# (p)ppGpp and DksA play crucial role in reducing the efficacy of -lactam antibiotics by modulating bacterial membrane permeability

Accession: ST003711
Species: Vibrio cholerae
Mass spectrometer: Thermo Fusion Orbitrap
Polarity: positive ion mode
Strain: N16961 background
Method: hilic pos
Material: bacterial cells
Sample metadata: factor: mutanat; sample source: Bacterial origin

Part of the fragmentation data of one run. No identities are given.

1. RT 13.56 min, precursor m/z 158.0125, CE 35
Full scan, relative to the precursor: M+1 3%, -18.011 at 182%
55.9136:999 82.9388:852

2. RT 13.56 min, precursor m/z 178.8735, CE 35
56.9455:739 58.0150:877 162.8641:957 178.8743:999

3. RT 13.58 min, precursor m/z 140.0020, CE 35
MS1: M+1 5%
56.9651:309 69.0337:999 96.1304:361 108.9026:332

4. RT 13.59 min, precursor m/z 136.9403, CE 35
57.0231:215 65.0389:205 81.0701:999 95.0860:403

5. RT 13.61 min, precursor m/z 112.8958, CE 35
52.0590:530 56.0066:463 66.0050:516 81.9132:535 112.8961:999

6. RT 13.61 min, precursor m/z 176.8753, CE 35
57.3528:131 58.4498:114 59.0405:108 66.0930:122 67.6375:116 74.1324:130 78.5846:113 85.8273:127 173.5461:543 176.8759:999

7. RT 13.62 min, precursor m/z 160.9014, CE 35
68.8924:450 97.8833:371 103.9316:411 160.9018:999

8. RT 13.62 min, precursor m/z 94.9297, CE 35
59.0865:773 77.9366:758 94.9299:999

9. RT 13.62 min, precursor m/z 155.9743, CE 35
74.0787:266 110.0715:639 114.0917:999 150.1385:272

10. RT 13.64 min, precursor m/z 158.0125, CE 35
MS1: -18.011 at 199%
58.0653:874 98.9759:999

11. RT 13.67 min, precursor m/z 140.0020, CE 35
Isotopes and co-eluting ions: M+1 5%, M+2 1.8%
69.0337:999 79.0609:246 116.9861:353 134.8977:277

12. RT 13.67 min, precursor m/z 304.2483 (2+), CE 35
55.0545:40 69.0703:557 111.1174:999 112.8959:137 114.8933:70 136.5589:37 168.2928:37 199.1696:221 245.4650:37 274.5665:38

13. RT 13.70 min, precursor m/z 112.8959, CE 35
54.1802:347 61.2410:311 74.1173:346 78.5092:439 112.8960:999

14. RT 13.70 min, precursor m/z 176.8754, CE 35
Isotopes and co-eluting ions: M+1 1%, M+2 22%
57.8943:166 101.1131:130 169.8953:124 176.8760:999

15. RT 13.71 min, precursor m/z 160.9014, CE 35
57.8899:433 58.7400:559 59.7888:446 64.5161:501 72.2061:474 74.1219:497 75.7641:471 90.6333:466 109.9460:432 160.9017:999

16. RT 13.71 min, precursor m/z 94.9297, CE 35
52.2134:909 55.5246:969 57.6609:872 63.0901:999 78.4950:923 88.6609:991

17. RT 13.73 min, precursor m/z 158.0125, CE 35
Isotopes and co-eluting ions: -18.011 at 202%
50.3939:813 53.8362:840 55.5789:999 59.3146:823 150.9891:835

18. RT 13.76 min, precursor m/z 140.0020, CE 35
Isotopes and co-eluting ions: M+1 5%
51.0137:264 69.0337:999 69.0356:219 75.8726:221 79.9846:217 117.8655:266

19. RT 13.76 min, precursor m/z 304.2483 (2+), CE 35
55.5162:36 69.0703:569 101.4158:36 111.1173:999 112.8960:107 199.1702:198 208.7003:40 319.2532:44 434.1612:36 528.5853:38

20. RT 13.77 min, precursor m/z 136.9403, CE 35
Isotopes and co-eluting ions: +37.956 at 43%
54.9709:235 74.0910:217 81.0702:999 95.0858:445

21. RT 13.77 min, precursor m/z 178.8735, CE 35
59.0494:440 88.0219:999 91.9527:436 111.0769:383 149.9896:562 149.9974:736 150.0133:390 178.8739:714

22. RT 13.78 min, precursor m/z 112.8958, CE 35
60.9608:580 65.0113:475 96.8752:513 108.0997:482 112.8962:999

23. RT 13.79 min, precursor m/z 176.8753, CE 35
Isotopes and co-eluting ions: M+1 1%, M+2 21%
74.9473:115 78.0842:103 101.0599:113 149.9007:110 176.8762:999

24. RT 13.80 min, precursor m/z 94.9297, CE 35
62.0803:598 78.0061:609 89.0317:507 94.9301:999

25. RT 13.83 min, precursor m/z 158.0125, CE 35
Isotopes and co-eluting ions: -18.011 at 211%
55.5145:740 58.7385:999 61.4927:894 71.3229:801 75.3966:796 89.1525:826 145.9433:831

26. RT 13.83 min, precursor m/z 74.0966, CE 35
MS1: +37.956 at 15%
62.4251:168 74.0969:999

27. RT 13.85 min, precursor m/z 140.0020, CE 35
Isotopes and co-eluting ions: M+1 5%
51.9924:345 69.0338:999 70.0371:320 79.9951:295

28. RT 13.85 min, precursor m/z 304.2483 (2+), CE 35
69.0703:638 111.1173:999 112.8960:115 114.8938:51 148.7346:37 160.2370:37 173.6941:37 199.1700:215 280.5598:39 573.3795:41

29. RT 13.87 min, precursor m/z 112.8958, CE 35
55.5294:337 56.7910:324 68.5942:346 76.2768:342 90.2244:363 91.1158:389 95.2307:387 112.8961:999

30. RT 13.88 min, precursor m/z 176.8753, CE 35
105.0657:92 157.1428:95 168.9245:104 176.8760:999

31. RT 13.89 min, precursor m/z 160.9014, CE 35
51.2917:475 51.9704:558 66.6115:473 76.8553:495 89.3671:430 101.7093:442 108.9583:529 114.5155:467 154.2403:569 160.9019:999

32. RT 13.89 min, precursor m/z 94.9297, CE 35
66.0101:651 71.9444:649 94.9300:999

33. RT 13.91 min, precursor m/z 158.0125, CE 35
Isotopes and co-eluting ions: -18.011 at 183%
55.6522:836 79.5248:910 127.2368:999 143.0378:856

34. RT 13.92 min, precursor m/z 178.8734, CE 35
149.9778:742 149.9941:999 150.0400:650 160.9201:723 178.8746:961

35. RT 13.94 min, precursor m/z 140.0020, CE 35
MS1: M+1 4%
57.9430:213 69.0337:999 83.0496:266

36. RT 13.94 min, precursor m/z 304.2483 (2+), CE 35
69.0703:626 91.8144:38 99.4344:39 111.1173:999 112.8961:97 114.8935:69 199.1698:184 212.3203:39 240.6621:40 327.1255:38

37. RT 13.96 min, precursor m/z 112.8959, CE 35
65.9830:365 85.9805:472 112.8961:999

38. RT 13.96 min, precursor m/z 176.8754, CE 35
50.3554:148 50.6770:154 53.1012:149 56.3781:173 60.1958:153 68.7692:144 110.8918:147 113.9599:172 142.4119:153 176.8759:999

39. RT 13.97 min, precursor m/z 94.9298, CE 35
52.4291:862 65.8814:999

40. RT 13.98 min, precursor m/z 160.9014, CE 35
63.0180:593 66.9989:585 143.1850:610 160.9021:999

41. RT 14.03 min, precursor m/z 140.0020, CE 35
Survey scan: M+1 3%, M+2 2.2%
53.2931:230 58.8538:228 65.9830:224 69.0339:999 122.6920:201

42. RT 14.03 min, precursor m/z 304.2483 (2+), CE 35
55.0545:47 69.0703:573 111.1174:999 112.8960:110 114.8932:60 160.9016:40 199.1702:208 412.8821:36 509.6348:36 543.9885:39

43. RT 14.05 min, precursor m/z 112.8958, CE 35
53.9262:481 56.2054:566 56.5167:489 68.4570:618 83.7302:535 101.4156:657 112.8960:999

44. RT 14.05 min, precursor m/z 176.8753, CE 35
54.0757:113 55.9900:137 84.1067:121 104.8759:127 125.9381:113 176.8757:999

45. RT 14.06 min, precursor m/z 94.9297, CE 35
52.9440:937 63.0371:999

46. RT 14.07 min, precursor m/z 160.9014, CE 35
53.9296:581 74.0380:570 160.9022:999

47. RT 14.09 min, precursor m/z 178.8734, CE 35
50.0254:385 88.0218:870 121.8389:402 148.8239:441 178.8742:999

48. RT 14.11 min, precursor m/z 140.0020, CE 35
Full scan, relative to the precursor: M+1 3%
57.6165:228 58.1772:218 64.2090:233 69.0337:999 72.1057:368 101.5942:239 107.4703:240 132.7971:236

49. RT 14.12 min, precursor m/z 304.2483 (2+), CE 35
69.0703:579 111.1174:999 112.8961:83 114.8934:70 116.0998:38 175.4914:39 199.1698:201 338.4762:39 440.0762:44 481.0757:38

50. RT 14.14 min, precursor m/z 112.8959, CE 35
54.0570:523 94.1069:523 112.8962:999

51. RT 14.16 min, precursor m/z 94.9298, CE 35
50.0655:722 94.9300:999

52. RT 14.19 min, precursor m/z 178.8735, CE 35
67.0402:526 88.0218:999 102.0326:417 143.0627:435 178.8738:555

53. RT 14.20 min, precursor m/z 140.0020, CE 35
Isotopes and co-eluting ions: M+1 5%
64.4914:186 65.8405:252 69.0340:999 71.8078:188 77.4530:172 80.7619:172 83.8841:207 97.3950:170 113.8273:227 129.2521:189

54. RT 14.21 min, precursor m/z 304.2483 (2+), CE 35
69.0703:640 111.1174:999 112.8961:104 114.8933:86 192.4749:37 199.1702:251 200.1335:36 238.9665:41 367.1516:38 430.1245:37

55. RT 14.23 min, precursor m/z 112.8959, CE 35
53.1538:446 55.8070:477 63.9646:388 67.3446:438 70.3471:382 88.2959:490 98.3623:483 112.8960:999

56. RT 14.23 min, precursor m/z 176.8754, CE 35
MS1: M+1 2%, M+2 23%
61.7254:135 62.4090:130 65.2168:132 84.4341:184 88.3038:164 115.5987:132 115.7299:136 158.1850:146 173.5355:396 176.8760:999

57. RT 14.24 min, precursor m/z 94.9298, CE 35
51.9073:471 63.0544:608 94.9300:999

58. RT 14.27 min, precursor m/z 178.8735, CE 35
78.0966:502 83.1114:584 88.0219:677 111.1467:490 138.1003:439 157.9845:500 178.8739:999

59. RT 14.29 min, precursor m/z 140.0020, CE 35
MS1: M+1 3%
58.0527:177 59.9156:198 69.0339:999 70.9875:183 115.0607:186 116.1414:201

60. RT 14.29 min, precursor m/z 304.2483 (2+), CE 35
68.8826:39 69.0703:605 89.3945:37 111.1173:999 112.8961:90 114.8933:62 199.1698:230 234.0693:34 410.9657:37 414.4034:36

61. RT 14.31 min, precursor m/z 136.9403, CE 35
73.9191:201 79.0549:211 81.0701:999 95.0859:839

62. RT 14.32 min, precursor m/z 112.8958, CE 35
52.0570:358 106.9814:388 112.8961:999

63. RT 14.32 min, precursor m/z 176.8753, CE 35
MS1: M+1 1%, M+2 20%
58.0494:108 111.0792:127 127.8914:123 176.8758:999

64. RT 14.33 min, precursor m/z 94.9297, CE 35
50.3961:641 51.2677:795 54.3143:691 56.2707:573 57.3224:582 57.3602:640 57.7932:641 78.4886:573 94.9300:999

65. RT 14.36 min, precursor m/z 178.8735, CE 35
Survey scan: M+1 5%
63.0368:493 88.0217:723 98.1139:416 112.1146:416 149.9692:588 149.9770:619 149.9936:792 150.0013:504 178.8739:999

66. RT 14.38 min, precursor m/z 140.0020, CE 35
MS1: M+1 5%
50.9484:193 69.0034:228 69.0339:999 70.0373:208 122.9695:189

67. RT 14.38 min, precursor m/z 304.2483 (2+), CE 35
55.0544:65 59.1053:36 69.0703:596 111.1173:999 112.8960:74 114.8936:39 160.9020:39 199.1697:202 221.3459:36 575.5654:38

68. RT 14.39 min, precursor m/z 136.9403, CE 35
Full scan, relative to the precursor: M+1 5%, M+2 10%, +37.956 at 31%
79.0546:335 81.0701:999 95.0859:667 104.8457:239

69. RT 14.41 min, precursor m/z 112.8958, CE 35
53.9789:575 79.0457:574 112.8963:999

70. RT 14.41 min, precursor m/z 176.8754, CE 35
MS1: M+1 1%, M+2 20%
53.3803:133 69.7961:144 84.8033:131 110.0723:144 117.5585:153 117.7721:130 157.4350:129 158.3804:130 173.5464:539 176.8759:999

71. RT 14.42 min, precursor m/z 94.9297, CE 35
53.9681:906 56.2475:999

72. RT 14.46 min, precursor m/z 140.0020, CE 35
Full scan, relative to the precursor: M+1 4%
51.5957:261 53.0931:259 53.6449:237 55.5087:211 57.1638:254 59.0961:260 69.0337:999 76.6389:238 94.7763:235 123.3306:256

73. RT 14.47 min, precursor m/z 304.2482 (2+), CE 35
55.0545:34 69.0703:566 87.0927:33 111.1174:999 112.8961:67 114.8933:64 117.3295:34 173.5344:50 199.1699:192 291.2831:35

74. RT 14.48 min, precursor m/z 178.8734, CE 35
53.3130:463 57.8764:357 58.6194:361 64.4175:353 80.6106:356 88.0219:632 133.4864:353 141.3374:413 157.4173:387 178.8741:999

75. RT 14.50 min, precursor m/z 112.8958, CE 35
62.7494:458 63.4843:498 90.1976:449 97.2261:549 104.6089:478 112.8961:999

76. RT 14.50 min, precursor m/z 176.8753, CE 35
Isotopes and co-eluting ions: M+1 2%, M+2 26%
55.1060:128 56.8352:128 57.4021:134 68.6808:128 74.9383:136 79.3236:143 121.1011:131 141.8103:130 173.5457:331 176.8758:999

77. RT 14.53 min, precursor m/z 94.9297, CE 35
59.4142:999 60.1820:920 70.2923:910 83.4724:958

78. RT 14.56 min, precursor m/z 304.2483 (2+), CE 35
69.0703:645 88.2476:39 111.1174:999 112.8961:110 114.8933:57 162.3760:40 173.5524:70 199.1702:167 243.7851:37 549.6618:42

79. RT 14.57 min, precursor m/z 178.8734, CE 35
57.9487:764 59.6438:806 62.3358:836 68.8706:723 83.4895:892 88.0219:853 158.6398:749 178.8734:999

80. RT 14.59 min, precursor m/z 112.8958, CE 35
57.9498:493 65.0785:438 70.0655:428 74.0090:452 112.8960:999

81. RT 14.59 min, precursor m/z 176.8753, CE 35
98.9949:148 122.0078:140 127.1184:141 176.8759:999

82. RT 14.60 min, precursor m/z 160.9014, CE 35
57.8908:356 61.0253:404 99.8794:388 160.9016:999

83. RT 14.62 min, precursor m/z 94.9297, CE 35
53.3645:865 55.4855:944 72.8085:900 79.7451:871 83.4810:880 94.9299:999

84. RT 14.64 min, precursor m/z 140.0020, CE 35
57.8898:207 69.0337:999

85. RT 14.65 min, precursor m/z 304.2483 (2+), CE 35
69.0703:590 111.1174:999 112.8961:92 114.8934:71 137.5230:34 173.5356:46 199.1701:179 228.2067:33 443.5280:35 480.6698:36

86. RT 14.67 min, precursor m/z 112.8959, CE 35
73.0133:380 95.0608:390 112.8959:999

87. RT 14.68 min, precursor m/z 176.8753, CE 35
57.9189:131 101.0599:169 176.8756:999

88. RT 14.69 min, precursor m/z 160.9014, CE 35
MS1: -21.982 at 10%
50.0795:342 56.8909:302 68.0321:367 76.9977:343 125.9220:335 160.9019:999

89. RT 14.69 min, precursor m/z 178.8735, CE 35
66.0787:360 88.0218:999 90.1039:429 113.9779:494 149.9947:584 178.8739:471

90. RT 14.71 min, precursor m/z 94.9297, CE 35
63.0029:546 85.8729:583 94.9298:999

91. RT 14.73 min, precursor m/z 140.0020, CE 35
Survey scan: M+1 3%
64.0307:170 69.0339:999 120.8873:222

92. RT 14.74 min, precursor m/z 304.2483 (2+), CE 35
55.0544:51 69.0703:595 102.8166:32 111.1173:999 112.8961:82 114.8939:60 149.5515:36 173.5455:71 199.1698:176 556.9440:33

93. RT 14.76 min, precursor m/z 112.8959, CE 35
57.2490:592 58.9633:590 59.6880:609 65.3482:730 71.6988:631 103.5977:598 112.8962:999

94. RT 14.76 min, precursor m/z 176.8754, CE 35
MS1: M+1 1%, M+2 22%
68.9778:148 145.9907:125 165.8299:111 176.8760:999

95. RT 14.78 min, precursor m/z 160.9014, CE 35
50.4152:269 50.9195:252 57.9366:258 60.3242:241 60.8328:270 81.5622:275 83.4022:298 99.1635:278 150.6314:245 160.9020:999

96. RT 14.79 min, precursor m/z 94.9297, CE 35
63.1690:904 84.1241:999

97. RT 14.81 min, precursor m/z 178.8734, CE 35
81.9192:671 88.0218:934 113.0686:661 149.9973:999 150.0050:797 178.8737:944

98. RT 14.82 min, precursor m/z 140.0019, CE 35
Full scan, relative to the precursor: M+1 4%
54.1661:175 56.9650:233 63.3233:190 63.5015:183 64.6939:174 69.0340:999 95.4744:174 95.8005:187 106.7996:191 135.3960:170

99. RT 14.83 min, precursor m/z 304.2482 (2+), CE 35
60.1476:37 69.0703:632 111.1174:999 112.8961:82 114.8934:49 138.8777:36 154.9838:33 199.1697:230 224.1695:31 317.1501:37

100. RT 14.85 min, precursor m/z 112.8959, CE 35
55.9918:487 83.0780:515 95.1259:500 112.8961:999

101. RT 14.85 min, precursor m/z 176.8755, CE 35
67.0461:150 101.8901:139 110.0716:127 143.1648:129 155.0875:129 176.8759:999

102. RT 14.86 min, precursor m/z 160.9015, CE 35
64.9666:308 87.0447:402 130.1341:325 160.9020:999

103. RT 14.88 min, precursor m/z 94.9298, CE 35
51.2526:999 53.4584:742 60.8595:720 65.8208:789 70.5474:813 79.2938:744 81.7346:795 83.5953:752 84.8340:804 86.8358:706

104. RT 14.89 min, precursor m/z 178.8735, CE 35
88.0217:778 102.0642:686 160.7959:762 178.8742:999

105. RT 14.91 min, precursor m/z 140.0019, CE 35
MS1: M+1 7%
50.9471:307 68.9601:282 69.0338:999 79.0544:270 96.1028:264 98.0421:254 117.8765:267 120.9755:292

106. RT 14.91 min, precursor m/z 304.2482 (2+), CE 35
51.6688:32 69.0703:619 79.5663:33 99.1096:33 111.1173:999 112.8962:74 114.8931:55 144.9207:32 168.6645:33 199.1701:251

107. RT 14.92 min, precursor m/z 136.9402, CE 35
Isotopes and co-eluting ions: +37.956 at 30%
51.9790:210 81.0701:999 95.0858:520 102.9974:204

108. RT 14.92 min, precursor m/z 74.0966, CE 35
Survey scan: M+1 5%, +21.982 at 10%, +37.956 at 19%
68.4659:166 74.0968:999

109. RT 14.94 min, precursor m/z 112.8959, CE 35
85.0498:491 111.0042:483 112.8962:999

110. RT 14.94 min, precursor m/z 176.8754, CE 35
53.9761:114 119.0527:111 149.0239:146 176.8760:999

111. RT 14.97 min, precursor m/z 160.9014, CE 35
52.7374:705 57.7668:643 66.1356:784 77.8952:669 86.4842:603 87.4157:840 119.5536:603 131.7233:628 160.9019:999

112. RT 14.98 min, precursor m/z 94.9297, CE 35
50.0311:586 67.0545:706 94.9298:999

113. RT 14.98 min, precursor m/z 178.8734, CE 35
54.0787:666 149.9701:708 149.9938:999 178.8741:783

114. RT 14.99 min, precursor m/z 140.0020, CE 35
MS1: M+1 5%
60.0564:161 69.0340:999 76.9071:148 85.1219:145 113.0623:163

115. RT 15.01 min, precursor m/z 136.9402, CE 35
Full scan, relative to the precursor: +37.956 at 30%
67.0546:263 81.0704:999 95.0860:436

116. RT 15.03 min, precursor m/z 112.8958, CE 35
111.0374:458 112.8963:999

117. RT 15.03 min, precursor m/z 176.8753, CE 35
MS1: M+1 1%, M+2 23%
55.9931:132 59.0302:121 64.8955:107 98.1230:140 106.9354:120 167.0650:134 176.8762:999

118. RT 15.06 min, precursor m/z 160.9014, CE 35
70.9100:602 74.0212:542 127.1484:640 134.8995:643 160.9022:999
